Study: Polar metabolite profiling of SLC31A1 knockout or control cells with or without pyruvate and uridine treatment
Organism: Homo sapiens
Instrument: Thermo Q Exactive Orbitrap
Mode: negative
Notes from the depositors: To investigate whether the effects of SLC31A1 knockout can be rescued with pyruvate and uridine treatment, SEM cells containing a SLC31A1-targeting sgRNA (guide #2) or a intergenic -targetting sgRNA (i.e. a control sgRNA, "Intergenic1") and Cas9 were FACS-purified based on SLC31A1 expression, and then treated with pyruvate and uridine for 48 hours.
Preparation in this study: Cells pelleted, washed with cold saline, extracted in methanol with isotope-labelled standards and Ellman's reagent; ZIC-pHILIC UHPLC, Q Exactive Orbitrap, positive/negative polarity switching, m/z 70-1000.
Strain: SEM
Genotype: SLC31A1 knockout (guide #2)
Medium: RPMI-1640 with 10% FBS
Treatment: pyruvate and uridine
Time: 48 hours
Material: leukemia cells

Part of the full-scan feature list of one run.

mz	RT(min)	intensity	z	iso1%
87.996	5.05	5.0e6	-	-
258.096	5.05	4.3e6	-	-
395.180	5.05	3.8e6	-	-
321.985	5.05	3.4e6	-	-
188.984	5.05	2.4e6	-	-
395.968	5.07	3.9e8	-	-
396.961	5.07	1.8e8	1	18
394.912	5.07	1.1e7	1	19
257.953	5.07	8.7e6	-	-
790.943	5.07	3.2e8	1	38
307.989	5.07	7.8e7	1	10
276.988	5.07	3.4e7	1	13
394.992	5.07	1.6e7	-	-
87.885	5.07	1.6e7	-	-
794.940	5.07	8.4e6	-	-
98.743	5.07	5.0e6	-	-
394.759	5.07	4.8e6	-	-
87.884	5.07	4.4e6	-	-
262.988	5.07	3.9e6	-	-
201.002	5.07	1.8e6	-	-
258.019	5.09	3.5e6	-	-
260.992	5.10	3.5e7	-	-
153.993	5.10	9.4e6	-	-
261.974	5.10	5.3e6	-	-
232.986	5.10	4.9e6	-	-
229.959	5.10	4.2e6	-	-
214.987	5.10	4.1e6	-	-
198.002	5.10	3.9e6	-	-
139.023	5.10	2.8e6	-	-
112.987	5.10	2.8e6	-	-
156.996	5.10	2.2e6	-	-
258.010	5.12	7.5e6	-	-
395.036	5.12	4.4e6	-	-
306.949	5.12	2.6e6	-	-
139.989	5.12	2.5e7	-	-
151.981	5.12	8.5e6	-	-
256.974	5.12	5.3e6	-	-
94.996	5.12	4.4e6	-	-
123.986	5.12	3.3e6	-	-
138.992	5.12	2.9e6	-	-
189.979	5.12	2.0e6	-	-
394.924	5.14	1.0e7	-	-
261.215	5.14	3.1e6	-	-
275.980	5.15	5.1e7	-	-
135.986	5.15	6.8e6	-	-
212.018	5.15	2.0e6	-	-
257.868	5.17	4.3e6	-	-
174.984	5.17	1.7e7	-	-
201.021	5.17	3.6e6	-	-
262.983	5.17	3.1e6	-	-
88.107	5.17	1.7e6	-	-
258.100	5.19	2.6e6	-	-
153.993	5.20	1.0e7	-	-
138.989	5.20	6.1e6	-	-
154.003	5.20	2.7e6	-	-
154.002	5.20	2.1e6	-	-
178.987	5.20	2.1e6	-	-
310.978	5.20	1.9e6	-	-
394.883	5.22	2.6e6	-	-
261.995	5.22	5.1e6	-	-
87.996	5.22	3.6e6	-	-
257.938	5.22	3.1e6	-	-
258.027	5.22	2.3e6	-	-
272.002	5.25	5.0e6	-	-
257.874	5.25	4.8e6	-	-
395.177	5.25	3.2e6	-	-
205.974	5.25	2.3e6	-	-
173.007	5.25	1.9e6	-	-
175.982	5.25	1.8e6	-	-
276.016	5.25	1.8e6	-	-
138.020	5.27	3.2e7	-	-
394.756	5.27	3.8e6	-	-
153.993	5.29	8.9e6	-	-
258.093	5.29	4.2e6	-	-
87.997	5.29	3.1e6	-	-
215.988	5.29	2.0e6	-	-
395.036	5.31	3.6e6	-	-
758.971	5.32	4.9e6	-	-
123.986	5.32	2.5e6	-	-
243.985	5.32	2.1e6	-	-
259.971	5.32	2.0e6	-	-
228.013	5.34	2.0e7	1	16
198.015	5.34	4.1e6	-	-
235.978	5.34	1.8e6	-	-
257.945	5.36	2.8e6	-	-
154.996	5.37	2.6e6	-	-
212.018	5.37	1.7e6	-	-
275.013	5.39	1.2e7	-	-
245.015	5.39	2.5e6	-	-
94.996	5.39	2.3e6	-	-
269.039	5.41	5.6e6	1	18
362.993	5.42	9.6e6	1	19
394.758	5.44	2.3e6	-	-
394.750	5.47	2.0e6	-	-
80.965	5.49	3.0e6	-	-
154.996	5.49	1.8e6	-	-
94.981	5.52	2.1e6	-	-
394.924	5.56	4.9e6	-	-
153.993	5.64	3.6e6	-	-
257.960	5.66	2.5e6	-	-
394.759	5.66	2.3e6	-	-
258.089	5.69	1.7e6	-	-
257.963	5.71	2.3e6	-	-
177.041	5.74	3.5e6	-	-
111.009	5.79	2.6e6	-	-
153.992	5.79	2.2e6	-	-
130.087	5.81	3.6e6	-	-
137.105	5.81	1.8e6	-	-
138.020	5.84	2.0e7	-	-
112.988	5.84	2.3e6	-	-
586.993	5.84	1.7e6	1	21
142.999	5.86	4.0e6	-	-
191.020	5.86	2.6e6	-	-
89.024	5.88	1.9e7	-	-
99.009	5.88	3.4e6	-	-
153.993	5.88	1.9e6	-	-
129.019	5.93	8.1e6	-	-
427.941	5.98	1.8e6	-	-
153.992	5.98	1.8e6	-	-
112.988	6.01	2.3e6	-	-
426.938	6.03	1.1e7	-	-
89.024	6.03	2.1e7	-	-
233.031	6.03	3.2e6	-	-
138.020	6.06	1.7e7	-	-
139.989	6.06	3.0e6	-	-
138.020	6.23	1.7e7	-	-
89.024	6.25	2.0e7	-	-
395.000	6.28	2.3e6	-	-
153.993	6.28	1.9e6	-	-
139.989	6.30	3.5e6	-	-
153.992	6.30	1.6e6	-	-
394.912	6.32	4.4e6	-	-
395.021	6.32	4.1e6	-	-
394.897	6.32	1.9e6	-	-
110.991	6.33	4.5e6	-	-
154.985	6.33	1.7e6	-	-
89.024	6.35	1.6e7	-	-
124.994	6.35	1.8e6	-	-
153.992	6.38	1.8e6	-	-
394.753	6.39	1.7e6	-	-
394.987	6.47	1.7e6	-	-
89.024	6.50	1.6e7	-	-
89.024	6.77	1.3e7	-	-
173.009	6.92	9.0e6	1	7
75.009	6.92	7.7e6	-	-
128.035	6.94	3.5e7	1	5
146.046	6.94	2.5e6	-	-
119.035	6.97	2.0e7	1	5
172.025	6.97	1.1e7	-	-
142.015	6.97	2.1e6	1	6
99.009	6.97	2.1e6	-	-
364.992	6.99	5.1e7	1	15
391.033	6.99	5.5e6	1	14
319.048	6.99	1.9e6	1	8
115.004	7.02	5.2e6	-	-
191.020	7.04	2.5e7	1	6
75.009	7.04	1.8e7	1	3
129.019	7.04	1.6e7	1	6
383.047	7.04	4.9e6	1	11
333.019	7.04	2.1e6	1	17
165.067	7.04	1.9e6	-	-
89.024	7.09	1.5e7	-	-
114.056	7.09	5.8e6	1	5
105.019	7.14	1.8e7	-	-
274.000	7.14	2.9e6	1	13
261.062	7.19	3.2e7	-	-
181.992	7.19	3.8e6	-	-
138.002	7.19	2.8e6	1	4
305.033	7.19	2.2e6	1	9
461.075	7.19	1.7e6	1	18
262.065	7.24	3.5e6	-	-
171.030	7.27	7.4e6	-	-
219.032	7.27	4.3e6	-	-
180.067	7.29	1.7e6	1	11
257.982	7.34	1.6e7	1	14
138.986	7.34	2.3e6	-	-
152.989	7.34	1.9e6	1	7
229.987	7.34	1.6e6	1	11
138.002	7.36	2.2e6	1	5
94.981	7.51	4.6e6	-	-
323.063	7.51	2.9e6	1	14
138.002	7.51	1.8e6	-	-
394.966	7.54	6.3e7	1	17
257.982	7.54	1.2e7	1	13
306.986	7.54	9.6e6	1	11
365.993	7.54	2.7e6	1	12
130.015	7.69	9.2e6	1	4
131.035	7.69	3.1e6	1	5
277.038	7.73	2.1e6	1	9
363.038	7.73	1.8e6	-	-
173.009	7.76	8.0e6	-	-
103.004	7.79	2.8e7	-	-
367.070	7.79	2.5e6	1	12
335.043	7.84	5.0e7	1	11
334.047	7.84	1.2e7	-	-
327.057	7.84	1.2e7	1	10
96.970	7.84	3.3e6	-	-
369.014	7.84	2.4e6	1	12
355.052	7.84	2.0e6	1	12
195.051	7.86	1.2e7	1	8
